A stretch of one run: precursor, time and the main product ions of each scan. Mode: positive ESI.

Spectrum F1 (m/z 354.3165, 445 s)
m/z	354.317	331.301	313.293	332.302	113.082	236.248	147.986	302.696	169.196	282.074	314.294	303.269	103.054	349.316	285.266	129.069	296.767
relative abundance	100	66	34	31	19	15	12	11	9	9	9	8	8	8	7	7	6

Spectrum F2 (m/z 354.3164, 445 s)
m/z	354.318	331.300	332.304	313.290	77.004	308.897	314.290	119.068	113.079	131.087	163.108	111.058	117.072	336.316	246.193	214.140	295.283	310.347	331.343	257.029	305.961	239.201	349.309	147.080	331.374	101.038	97.044	115.057
relative abundance	100	100	30	20	12	8	8	7	7	7	7	7	6	5	5	5	5	5	5	5	5	4	4	4	4	4	3	3

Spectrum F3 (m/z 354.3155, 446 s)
m/z	354.317	331.299	332.302	80.951	229.079	99.060	113.095	151.145	336.321	131.083	135.000	101.039	140.084	127.088	131.075	145.107	154.108	337.315	303.268	111.061	95.006	285.257	314.265	352.340	295.285	314.098	319.303	329.288
relative abundance	100	69	26	9	9	9	8	8	8	7	7	6	6	6	5	5	5	5	5	5	5	5	5	5	5	5	4	4

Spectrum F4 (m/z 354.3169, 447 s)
m/z	354.315	331.300	313.287	131.088	113.075	295.276	97.103	266.241	89.040	75.029	196.864	167.097	114.077	332.308	99.062	101.027	168.117	109.103	147.083	243.212	246.235	251.278	296.280	272.886	245.223	111.057	312.249	186.945
relative abundance	100	98	48	23	22	20	19	18	16	15	15	15	14	13	13	12	12	11	10	10	10	10	10	9	9	9	9	8

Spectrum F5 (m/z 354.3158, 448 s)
m/z	354.316	331.299	332.300	313.288	295.279	99.060	129.070	149.096	113.077	131.094	131.077	269.844	319.942	229.116	271.225	127.097	104.026	117.071	210.815	313.329	314.310	221.091	213.200	262.107	147.081	126.134	123.101
relative abundance	100	86	31	23	15	14	13	9	8	7	6	6	5	5	5	5	4	4	4	4	4	4	4	4	3	3	3

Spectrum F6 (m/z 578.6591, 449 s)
m/z	578.660	327.377	458.022	215.081	289.809	182.983	372.749	208.810	321.755	214.989	525.509	344.774	496.847	442.650	374.658
relative abundance	100	16	15	14	9	9	9	9	9	9	9	8	5	5	3

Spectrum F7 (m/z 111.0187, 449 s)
m/z	111.019	100.032	87.006	83.993
relative abundance	100	52	44	17

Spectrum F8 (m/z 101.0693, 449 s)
m/z	101.068	99.528
relative abundance	100	31

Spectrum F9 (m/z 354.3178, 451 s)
m/z	331.301	354.317	332.307	349.312	99.063	315.293	313.298	295.277	117.070	83.081	147.083	296.279	77.004	352.352	221.918	150.152	126.085	131.093	314.289	121.039	333.302	113.066	245.194	308.275	171.089	169.187	181.202	352.068
relative abundance	100	99	45	19	15	14	14	13	12	12	11	9	8	7	7	7	7	7	7	6	6	6	6	5	5	5	5	5

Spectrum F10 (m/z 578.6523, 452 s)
m/z	578.653	228.989	368.981	400.672	244.097	299.345	501.903	404.978	387.257	454.723	324.374	450.798	198.854	297.062	514.900	229.119	379.921	268.845	531.918	519.127	228.018	384.703
relative abundance	100	8	7	7	6	6	6	6	5	5	5	5	4	4	4	4	4	4	4	3	3	2

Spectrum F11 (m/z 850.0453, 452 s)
m/z	850.053	807.987	254.816	517.456	226.991	337.139	371.954	234.004	696.818	592.068	489.764	803.344	809.028	834.889	433.936	474.934	807.425	635.147	705.574	832.894	796.687	786.841	808.914	527.547
relative abundance	100	53	32	31	31	29	28	25	25	21	20	19	18	18	18	17	15	14	14	14	13	12	9	5

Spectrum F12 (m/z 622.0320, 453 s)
m/z	622.024	558.062	464.969	475.992	417.004	223.930	352.940	290.922	274.924	602.015	270.971	228.114	283.254	558.027	309.943	393.964	540.006	462.983	225.936	532.856
relative abundance	100	14	13	12	11	11	10	10	9	9	9	8	8	7	7	7	7	5	4	3

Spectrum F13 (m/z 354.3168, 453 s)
m/z	354.315	331.300	99.061	332.304	313.289	314.295	295.283	113.075	153.161	111.118	117.072	333.320	352.363	147.087	217.012	225.200	317.824	251.269	102.052	148.086	114.079	227.212	228.087	333.302	337.296	255.201	330.285	121.066
relative abundance	100	55	17	16	11	10	8	6	6	6	6	5	5	5	5	5	5	4	4	4	4	4	4	4	3	3	3	3

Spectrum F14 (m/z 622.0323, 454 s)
m/z	622.026	292.919	240.943	494.034	370.964	455.994	539.995	248.995	558.021	352.938	391.781	329.967	269.934	533.755	602.512	311.929	476.033	569.148	617.419	353.954	524.897	351.965	248.975	485.031	535.903	247.930	456.306	243.934
relative abundance	100	14	13	13	12	11	11	11	10	10	9	9	9	8	8	8	7	7	7	7	7	7	6	6	6	6	5	5

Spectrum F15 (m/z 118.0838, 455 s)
m/z	118.083	112.956
relative abundance	100	10

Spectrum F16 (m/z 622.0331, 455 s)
m/z	622.027	228.117	226.916	248.910	225.926	413.975	391.968	170.959	191.962	478.006	351.961	563.046	345.790	352.025	352.939	250.975	516.982	229.926	558.023	619.413	568.642	269.939	455.787	619.298	290.922	547.706	451.997	605.981
relative abundance	100	18	11	11	10	10	9	8	8	8	7	7	7	7	7	7	6	6	6	6	5	5	5	5	5	4	4	2

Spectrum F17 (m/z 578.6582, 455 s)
m/z	578.657	115.107	452.872	576.170	298.336	462.004	576.432	162.906	228.115	364.705	297.217	533.648
relative abundance	100	6	6	6	6	6	5	5	4	4	4	4

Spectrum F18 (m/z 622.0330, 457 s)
m/z	622.025	478.003	394.002	294.201	415.975	247.113	268.978	538.165	399.050	269.939	289.793	398.431	558.004	557.707	333.957	620.402	604.861	562.704	287.935	393.964	289.948	597.738	539.994	620.074	620.114
relative abundance	100	17	15	14	14	13	12	10	10	10	9	9	9	8	8	8	8	8	8	8	7	7	6	5	2

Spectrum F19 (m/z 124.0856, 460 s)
m/z	124.087	123.091	124.035	124.497	124.366
relative abundance	100	12	10	2	2

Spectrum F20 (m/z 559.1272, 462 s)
m/z	559.129	157.079	301.055	228.107	221.111	355.078	375.119	523.262	372.100	445.113	298.817	298.081	392.791	268.985	375.091	371.086	374.972	373.077	267.007	250.976	443.990	556.650	357.079	225.064	525.773
relative abundance	100	9	8	8	8	7	6	6	6	6	5	5	5	5	4	4	4	4	4	4	4	4	3	3	3

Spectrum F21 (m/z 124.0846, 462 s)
m/z	124.085	115.956
relative abundance	100	3

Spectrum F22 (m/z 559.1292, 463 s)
m/z	559.133	373.090	357.085	208.037	427.075	151.043	376.095	283.059	372.095	523.141	223.052	291.076	223.815	480.074	299.056	493.682	267.998	390.840	228.119	357.049	382.766	359.067	301.059	386.175	371.098	534.982	285.004	375.109
relative abundance	100	6	6	6	4	4	4	4	4	3	3	3	3	3	3	3	3	3	3	3	2	2	2	2	2	2	1	1

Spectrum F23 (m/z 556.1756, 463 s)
m/z	371.099	223.063	372.105	299.067	553.626	355.073	224.060	225.058	117.961	371.067	87.051	191.008	373.097	469.846	301.053	356.078	297.084	375.084	395.983	552.624	281.049	305.684	225.037	125.921	224.037	288.007	430.762	517.395
relative abundance	100	78	44	36	28	27	24	22	21	20	19	19	16	16	14	14	14	13	13	13	11	11	10	10	10	10	10	10

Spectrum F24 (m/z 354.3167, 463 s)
m/z	354.317	331.302	332.311	313.290	147.099	213.160	126.106	97.100	314.293	145.099	101.039	115.057	352.322	250.986	85.099	149.098	349.304	99.065	304.272	350.317	333.306	131.079	179.181	142.110	147.078	302.016	148.081	113.129
relative abundance	100	49	17	11	6	6	6	6	6	5	5	5	5	5	4	4	4	4	4	4	4	4	4	4	3	3	3	3

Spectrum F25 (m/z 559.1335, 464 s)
m/z	559.132	181.977	283.070	371.093	223.058	504.739	212.815	326.987	386.688	225.064	438.686	442.654	258.956
relative abundance	100	15	14	13	10	10	9	9	9	7	6	6	5

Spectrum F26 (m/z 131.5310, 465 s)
m/z	115.963	103.952	120.025	126.958	90.902	112.015	111.019
relative abundance	100	83	75	65	51	21	15

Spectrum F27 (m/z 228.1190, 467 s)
m/z	228.119	211.125	129.967	111.113	183.082	166.914	170.966	188.973	139.981
relative abundance	100	19	19	18	16	14	13	13	8

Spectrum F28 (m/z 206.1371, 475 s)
m/z	206.135	148.085	76.070	194.130	170.116	102.053	187.084	189.995	188.125	142.949
relative abundance	100	12	10	10	8	8	8	7	5	4

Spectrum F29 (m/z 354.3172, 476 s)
m/z	354.315	331.299	313.288	332.302	77.003	333.303	295.279	114.078	147.104	254.276	255.090	85.102	314.298	196.871	331.379	176.104	233.197	127.091
relative abundance	100	62	15	11	5	5	3	3	3	3	3	2	2	2	2	2	2	2

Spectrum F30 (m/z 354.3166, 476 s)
m/z	354.316	331.300	332.297	313.288	131.085	147.079	111.119	292.934	312.890	295.276	314.286	142.061	167.178	174.106	154.100	129.072	127.089	95.016	299.059	339.225	337.293	101.039	168.109	255.215	100.061	333.313	349.307	326.870
relative abundance	100	54	22	15	9	7	5	4	4	3	3	3	3	3	3	3	3	3	3	3	2	2	2	2	2	2	2	2

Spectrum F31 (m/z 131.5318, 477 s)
m/z	99.511	111.019	100.510	112.512	90.506	101.272	124.957	121.961
relative abundance	100	30	18	16	15	12	8	6

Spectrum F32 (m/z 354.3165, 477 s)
m/z	354.317	331.302	332.302	313.290	333.300	295.284	314.293	117.074	129.069	127.150	352.171	239.216	147.078	76.985	97.100	145.100	161.135	105.053	210.886	350.314	95.002	135.082	98.048	330.287	147.103	111.054	131.088	111.115
relative abundance	100	60	20	18	10	7	7	4	4	3	3	3	3	2	2	2	2	2	2	2	2	2	2	2	2	2	2	2

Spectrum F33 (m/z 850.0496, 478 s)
m/z	808.009	809.037	285.076	298.085	217.964	675.975	812.779	291.214	699.488	677.000	655.982	200.856	546.230	808.930	228.119	805.332	641.503	611.786	668.623	389.092	425.008	810.008	810.058	270.975
relative abundance	100	45	29	27	25	25	24	21	20	19	18	18	18	17	16	13	11	10	10	9	9	7	5	4

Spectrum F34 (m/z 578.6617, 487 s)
m/z	578.657	234.201	281.269	175.098	300.352	228.120	233.176	360.779	485.216	298.346	545.575	509.310	509.788	576.645	487.441	577.147	362.981	538.963	303.827	326.381	573.033	411.291	456.785	326.978	283.787	565.100
relative abundance	100	2	2	2	2	2	2	2	2	2	2	2	2	2	2	2	2	2	1	1	1	1	1	1	1	1

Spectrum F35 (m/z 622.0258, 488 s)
m/z	622.032	267.940	619.410	393.995	263.942	274.926	413.976	477.978	504.476	373.958	349.078	228.907	475.947	336.938	455.996	558.011	337.898	475.977	223.134	291.217	556.744	393.967	620.488	539.991	289.942	586.679	225.830	619.133
relative abundance	100	20	17	15	15	13	13	12	12	12	11	11	11	11	10	10	9	9	9	8	7	7	7	7	6	6	6	4

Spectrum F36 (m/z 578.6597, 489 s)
m/z	578.656	241.178	290.958	296.326	460.753	233.176	221.921	545.356	405.755	534.228	329.308	336.334	486.341	519.134	312.757	201.122	423.333	373.996	225.873	346.722	324.766	496.975	576.662	520.976	498.739	483.975	515.983	372.164
relative abundance	100	3	3	3	3	2	2	2	2	2	2	2	2	2	2	2	1	1	1	1	1	1	1	1	1	1	1	1

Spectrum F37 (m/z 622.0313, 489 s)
m/z	622.034	284.806	456.004	393.980	186.958	373.960	205.016	288.927	476.019	329.784	382.207	497.367	620.505	600.930	558.024	556.906	310.840	346.804	487.919	413.972	330.936	401.748	245.982
relative abundance	100	22	19	17	16	16	16	13	13	13	13	12	11	10	10	9	9	8	8	7	7	6	4

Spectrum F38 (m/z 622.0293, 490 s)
m/z	622.029	249.925	252.225	302.003	540.013	290.982	288.923	290.052	292.925	265.268	582.630	377.158	576.674	269.938	494.004	602.981	228.905	619.438	541.008	549.225	558.004	573.789	527.598	576.051	289.941	413.978	228.120	380.855
relative abundance	100	17	17	14	13	13	12	12	12	12	12	11	11	10	10	9	9	9	8	8	8	8	8	8	7	4	3	3

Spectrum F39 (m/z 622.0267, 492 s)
m/z	622.027	558.007	329.938	311.963	428.757	157.042	317.242	331.951	244.997	314.954	139.145	291.977	349.964	413.981	478.018	588.797	437.885	501.281	288.928	547.557	287.948	190.033
relative abundance	100	15	9	8	7	7	7	6	6	6	5	5	5	5	5	5	5	4	4	4	4	4

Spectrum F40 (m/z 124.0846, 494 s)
m/z	124.085	83.066
relative abundance	100	2

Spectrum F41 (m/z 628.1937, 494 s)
m/z	371.099	355.068	356.069	372.100	285.009	223.063	357.067	281.048	445.123	225.046	299.067	446.112	224.064	266.997	373.100	286.008	297.083	265.024	360.026	196.061	267.999	341.013	168.050	429.084	447.109	282.050	287.010	592.128
relative abundance	100	80	78	46	37	31	29	27	25	25	23	21	21	21	16	16	15	13	13	13	12	11	11	11	10	10	9	8

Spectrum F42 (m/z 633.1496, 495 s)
m/z	633.155	373.098	299.065	372.112	584.004	435.899	283.045	305.183	429.772	271.995	374.088	454.096	355.063	631.499	278.976	224.067	375.092	286.832	302.820	562.016	226.960	431.088	354.286	208.894	356.075	595.332	300.062	301.062
relative abundance	100	26	16	13	12	12	10	9	9	9	8	8	8	8	7	7	7	7	7	7	7	6	6	6	6	6	5	5

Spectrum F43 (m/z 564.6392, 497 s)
m/z	564.645	111.106	506.050	394.442	360.962	281.287	150.128	167.992	310.301	446.134	272.008	545.926	500.923	331.293	466.366	248.997	312.354
relative abundance	100	25	25	20	19	18	18	18	18	17	16	16	15	15	13	12	9

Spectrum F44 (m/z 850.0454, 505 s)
m/z	808.007	245.945	783.028	304.063	239.095	175.130	184.063	652.299	678.843	789.566	809.011	354.146	677.500	680.639	398.742	847.241	592.635	538.982	517.698	681.519	173.146	223.064	824.194	501.105	543.966	636.534	228.127	487.308
relative abundance	100	31	24	22	21	21	21	19	18	18	18	17	17	16	15	14	14	13	12	11	11	11	11	10	10	10	10	10

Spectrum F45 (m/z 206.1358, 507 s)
m/z	206.138	188.134	76.073	102.055	171.119	95.058	140.085
relative abundance	100	12	6	6	5	4	1

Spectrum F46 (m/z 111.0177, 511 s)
m/z	110.068	111.055	111.020	111.091
relative abundance	100	70	41	37

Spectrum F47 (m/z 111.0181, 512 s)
m/z	100.956
relative abundance	100

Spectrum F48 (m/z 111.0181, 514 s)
m/z	110.069	111.019	111.055	111.091
relative abundance	100	66	55	24

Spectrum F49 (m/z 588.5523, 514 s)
m/z	588.546	147.051	544.857	555.519	220.981	207.131	562.086	579.369	361.799	315.847	435.922	436.678	495.847	586.462	424.738	228.119	307.314	523.382	548.873
relative abundance	100	23	22	19	18	15	15	15	13	12	11	11	11	11	10	10	9	9	4

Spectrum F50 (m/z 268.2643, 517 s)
m/z	268.262	251.134	251.193	211.096	208.140	226.243
relative abundance	100	27	22	21	19	3

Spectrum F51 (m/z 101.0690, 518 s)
m/z	101.070	100.867
relative abundance	100	10

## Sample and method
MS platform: maXis
Sample: run type: blank
Data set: skin swabs
